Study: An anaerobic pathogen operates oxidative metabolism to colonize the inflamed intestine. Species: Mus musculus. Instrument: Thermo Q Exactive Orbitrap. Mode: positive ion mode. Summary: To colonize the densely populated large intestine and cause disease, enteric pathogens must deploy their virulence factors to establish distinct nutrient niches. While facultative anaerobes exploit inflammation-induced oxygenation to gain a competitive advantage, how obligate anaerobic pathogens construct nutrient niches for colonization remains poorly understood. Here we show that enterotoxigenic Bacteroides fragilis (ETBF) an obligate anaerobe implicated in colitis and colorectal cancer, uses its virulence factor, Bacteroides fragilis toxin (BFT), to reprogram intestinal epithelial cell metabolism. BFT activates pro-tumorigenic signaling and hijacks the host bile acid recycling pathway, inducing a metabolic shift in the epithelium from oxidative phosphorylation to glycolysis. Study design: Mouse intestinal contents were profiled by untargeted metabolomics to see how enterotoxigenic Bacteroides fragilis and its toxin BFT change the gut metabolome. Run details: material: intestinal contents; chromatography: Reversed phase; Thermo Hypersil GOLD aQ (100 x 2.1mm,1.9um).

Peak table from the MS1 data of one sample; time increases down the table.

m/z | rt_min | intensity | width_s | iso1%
119.0492 | 1.50 | 1.6e6 | 3 | 9
91.0546 | 1.50 | 1.0e6 | 2 | -
391.7294 | 1.50 | 9.1e5 | 4 | 36
445.2769 | 1.50 | 7.4e5 | 3 | 30
147.0441 | 1.50 | 1.6e6 | 3 | 9
269.1608 | 1.50 | 1.4e6 | 2 | 13
223.1421 | 1.50 | 8.0e5 | 3 | 24
566.2081 | 1.50 | 7.7e5 | 2 | 31
402.1606 | 1.51 | 1.8e6 | 3 | 13
173.1160 | 1.51 | 1.1e6 | 3 | -
260.1606 | 1.51 | 3.6e6 | 2 | 11
136.0619 | 1.51 | 1.7e6 | 2 | -
401.1667 | 1.51 | 1.4e6 | 4 | 16
374.2033 | 1.51 | 9.8e5 | 3 | 18
279.1009 | 1.51 | 8.1e5 | 2 | -
202.1187 | 1.51 | 8.1e5 | 2 | -
152.0568 | 1.52 | 6.6e6 | 3 | 5
137.0459 | 1.53 | 6.1e6 | 1 | -
375.2237 | 1.53 | 2.1e6 | 3 | 16
375.1919 | 1.53 | 1.7e6 | 3 | 20
305.0979 | 1.53 | 1.0e6 | 2 | 17
417.2455 | 1.53 | 9.4e5 | 2 | 18
270.1812 | 1.53 | 7.4e5 | 3 | -
200.1031 | 1.53 | 2.0e6 | 3 | 10
379.1281 | 1.53 | 1.8e6 | 3 | 15
209.1265 | 1.53 | 8.7e5 | 3 | 24
345.2245 | 1.53 | 8.2e5 | 3 | 20
168.0148 | 1.54 | 7.5e5 | 3 | -
141.0340 | 1.54 | 3.6e6 | 1 | -
552.1798 | 1.54 | 1.3e6 | 2 | 23
450.1619 | 1.54 | 9.2e5 | 2 | 22
259.0926 | 1.54 | 8.9e5 | 3 | 18
297.1445 | 1.54 | 3.7e6 | 3 | 14
306.1482 | 1.54 | 1.3e6 | 2 | -
370.1721 | 1.54 | 1.0e6 | 3 | 19
288.1190 | 1.55 | 5.8e6 | 4 | 12
219.1340 | 1.55 | 1.9e6 | 3 | 11
174.1238 | 1.55 | 2.2e6 | 2 | 7
367.1612 | 1.55 | 1.8e6 | 3 | 21
311.1236 | 1.55 | 1.1e6 | 3 | 18
138.0429 | 1.55 | 9.4e5 | 3 | -
556.1999 | 1.55 | 8.1e5 | 2 | 22
141.0340 | 1.56 | 7.5e6 | 2 | 5
273.0761 | 1.56 | 6.3e6 | 3 | 11
541.1570 | 1.56 | 3.0e6 | 2 | 24
247.1289 | 1.56 | 1.5e6 | 3 | 16
118.0862 | 1.56 | 2.1e6 | 2 | -
501.2303 | 1.57 | 1.2e6 | 2 | 23
291.0699 | 1.57 | 1.2e6 | 3 | 11
233.1497 | 1.57 | 5.8e6 | 3 | 12
180.1364 | 1.57 | 2.6e6 | 2 | 16
524.1737 | 1.57 | 2.2e6 | 2 | 22
230.1024 | 1.57 | 2.1e6 | 3 | -
359.2652 | 1.57 | 1.0e6 | 3 | 22
245.1133 | 1.57 | 1.0e6 | 4 | 16
259.1289 | 1.57 | 1.7e6 | 4 | 11
334.1608 | 1.57 | 1.1e6 | 3 | 14
221.0955 | 1.57 | 7.4e5 | 3 | -
449.2394 | 1.57 | 7.4e5 | 6 | 26
256.0928 | 1.58 | 6.8e6 | 3 | 10
377.1666 | 1.58 | 1.9e6 | 3 | 15
113.0345 | 1.58 | 1.3e6 | 3 | -
328.1601 | 1.58 | 7.4e5 | 3 | 17
572.2311 | 1.58 | 9.2e5 | 2 | 24
172.1081 | 1.59 | 2.8e6 | 3 | 8
283.1401 | 1.59 | 1.4e6 | 3 | 15
116.1433 | 1.59 | 9.4e5 | 3 | -
215.1392 | 1.61 | 1.7e6 | 3 | 12
473.2831 | 1.61 | 1.1e6 | 2 | 21
260.1606 | 1.61 | 3.4e6 | 3 | 13
237.1452 | 1.61 | 1.6e6 | 2 | 24
620.2033 | 1.61 | 9.0e5 | 3 | -
625.1587 | 1.61 | 8.5e5 | 3 | 31
202.1187 | 1.61 | 1.2e6 | 3 | 17
205.1184 | 1.62 | 7.4e6 | 3 | 10
233.1084 | 1.62 | 2.0e6 | 6 | 22
300.1190 | 1.62 | 1.7e6 | 3 | 11
322.1873 | 1.62 | 1.0e6 | 3 | 17
161.5974 | 1.62 | 9.5e5 | 2 | 16
348.1401 | 1.62 | 9.5e5 | 3 | -
263.1238 | 1.62 | 9.2e5 | 3 | 13
151.0616 | 1.62 | 2.9e6 | 2 | 7
465.2093 | 1.62 | 2.1e6 | 6 | 22
270.1084 | 1.62 | 9.2e5 | 4 | 14
303.1187 | 1.63 | 7.5e5 | 3 | -
221.0922 | 1.63 | 3.1e6 | 3 | 12
269.1608 | 1.63 | 2.1e6 | 3 | 13
361.1716 | 1.63 | 1.3e6 | 3 | 14
359.1560 | 1.63 | 1.2e6 | 4 | 18
376.1714 | 1.63 | 8.6e5 | 3 | 15
268.1040 | 1.64 | 8.4e6 | 3 | 11
138.0915 | 1.64 | 4.1e6 | 2 | 10
374.1193 | 1.64 | 2.7e6 | 3 | 16
503.2096 | 1.64 | 1.3e6 | 3 | 19
362.1557 | 1.64 | 1.4e6 | 3 | 18
337.1063 | 1.64 | 1.0e6 | 3 | 15
213.9798 | 1.64 | 8.7e5 | 4 | -
411.1510 | 1.64 | 8.1e5 | 3 | 19
188.0555 | 1.65 | 1.2e6 | 3 | -
188.1157 | 1.65 | 1.1e6 | 4 | -
174.1239 | 1.65 | 7.8e5 | 3 | -
375.2238 | 1.66 | 1.3e6 | 4 | 17
636.2471 | 1.66 | 9.9e5 | 3 | 28
260.1970 | 1.66 | 9.8e5 | 3 | 13
239.1027 | 1.66 | 9.5e5 | 3 | -
247.1289 | 1.66 | 3.1e6 | 3 | 11
238.6395 | 1.66 | 1.1e6 | 3 | 29
232.1293 | 1.67 | 1.9e6 | 3 | 9
290.1710 | 1.67 | 1.7e6 | 3 | 13
253.1183 | 1.67 | 1.1e6 | 3 | 11
332.1451 | 1.67 | 1.0e6 | 10 | -
246.1449 | 1.67 | 1.9e6 | 3 | 12
266.1863 | 1.67 | 1.8e6 | 3 | 17
136.0394 | 1.68 | 7.5e5 | 3 | -
232.0453 | 1.68 | 8.6e5 | 3 | -
118.0862 | 1.68 | 2.2e6 | 17 | -
428.1412 | 1.69 | 8.6e5 | 3 | 20
386.6589 | 1.69 | 1.7e6 | 3 | 31
290.1346 | 1.70 | 1.1e6 | 3 | 15
233.1497 | 1.70 | 4.7e6 | 3 | 10
138.0492 | 1.71 | 1.2e6 | 3 | -
102.1278 | 1.71 | 1.1e6 | 3 | -
276.1554 | 1.71 | 7.5e5 | 4 | 12
253.0931 | 1.71 | 2.6e6 | 3 | 12
257.1132 | 1.71 | 1.1e6 | 4 | 12
395.2024 | 1.71 | 7.5e5 | 5 | -
212.1030 | 1.71 | 2.0e6 | 3 | 10
374.2397 | 1.72 | 1.1e6 | 3 | 19
343.1975 | 1.72 | 9.2e5 | 3 | 16
334.1607 | 1.72 | 1.1e6 | 3 | 17
187.6236 | 1.73 | 9.9e5 | 2 | -
302.1346 | 1.73 | 9.6e5 | 7 | 20
442.2282 | 1.73 | 1.9e6 | 2 | 18
328.1601 | 1.73 | 1.8e6 | 3 | 13
281.6346 | 1.73 | 1.6e6 | 4 | 29
322.1860 | 1.73 | 1.1e6 | 2 | 14
219.1340 | 1.74 | 8.4e6 | 3 | 10
371.2288 | 1.74 | 2.2e6 | 5 | 19
405.1615 | 1.74 | 1.9e6 | 4 | 20
254.1611 | 1.74 | 1.1e6 | 3 | 16
313.1505 | 1.74 | 8.2e5 | 3 | -
212.1156 | 1.75 | 7.9e5 | 3 | -
359.2651 | 1.75 | 1.2e6 | 3 | 22
200.1030 | 1.75 | 7.7e5 | 3 | -
175.1078 | 1.75 | 5.6e6 | 3 | 9
180.1364 | 1.75 | 2.6e6 | 3 | 21
282.1553 | 1.75 | 1.8e6 | 3 | 22
563.3036 | 1.75 | 7.8e5 | 3 | 27
361.1716 | 1.75 | 7.7e5 | 3 | 17
229.1184 | 1.76 | 1.7e6 | 4 | -
620.2033 | 1.76 | 1.2e6 | 4 | 25
336.1916 | 1.76 | 8.1e5 | 3 | 19
462.1830 | 1.76 | 5.4e6 | 3 | 19
415.1822 | 1.76 | 3.4e6 | 3 | 15
184.0605 | 1.76 | 2.0e6 | 2 | 10
625.1586 | 1.76 | 1.2e6 | 3 | 21
386.1305 | 1.76 | 8.9e5 | 3 | 21
127.0502 | 1.77 | 2.5e6 | 3 | 6
264.1013 | 1.77 | 8.8e5 | 3 | -
276.1442 | 1.78 | 1.4e6 | 3 | 13
261.1446 | 1.78 | 2.9e6 | 3 | 11
233.1133 | 1.78 | 1.4e6 | 3 | 11
247.1290 | 1.78 | 2.7e6 | 3 | 13
153.0408 | 1.78 | 2.1e6 | 4 | -
86.0605 | 1.78 | 8.6e5 | 3 | -
223.6342 | 1.78 | 8.1e5 | 3 | -
446.2610 | 1.78 | 8.0e5 | 3 | 22
180.0881 | 1.79 | 4.6e6 | 3 | 8
384.1877 | 1.79 | 7.7e5 | 3 | 18
146.6047 | 1.79 | 1.0e6 | 3 | -
284.1241 | 1.79 | 8.7e5 | 4 | 14
192.5977 | 1.79 | 8.0e5 | 3 | 15
147.0442 | 1.80 | 3.1e6 | 3 | 10
294.1547 | 1.80 | 2.9e6 | 6 | 10
146.1653 | 1.80 | 2.1e6 | 3 | 8
388.1350 | 1.81 | 3.6e6 | 3 | 18
285.0830 | 1.81 | 2.9e6 | 3 | 10
238.1475 | 1.82 | 9.3e5 | 3 | 22
140.0820 | 1.82 | 3.1e6 | 3 | 6
475.2876 | 1.82 | 1.1e6 | 3 | 23
234.0874 | 1.82 | 9.8e5 | 3 | 12
273.1445 | 1.82 | 7.8e5 | 3 | 14
283.1401 | 1.83 | 3.5e6 | 3 | 12
86.0969 | 1.84 | 5.9e6 | 1 | -
342.1660 | 1.84 | 1.2e6 | 3 | 16
169.0609 | 1.84 | 2.7e6 | 2 | 8
362.1557 | 1.84 | 2.0e6 | 4 | 16
272.2025 | 1.85 | 1.3e6 | 3 | 27
260.1969 | 1.85 | 1.6e6 | 3 | 12
207.0799 | 1.85 | 1.3e6 | 3 | 8
517.2254 | 1.85 | 1.1e6 | 4 | 22
265.1946 | 1.85 | 8.4e5 | 3 | 39
87.1002 | 1.86 | 2.6e6 | 1 | -
376.1713 | 1.87 | 1.5e6 | 3 | 16
304.1502 | 1.87 | 7.4e5 | 4 | 20
87.1002 | 1.87 | 2.9e6 | 1 | -
472.7839 | 1.88 | 7.9e5 | 4 | 34
87.1002 | 1.89 | 2.7e6 | 2 | -
472.2823 | 1.89 | 1.5e6 | 4 | -
228.0503 | 1.90 | 2.1e6 | 4 | -
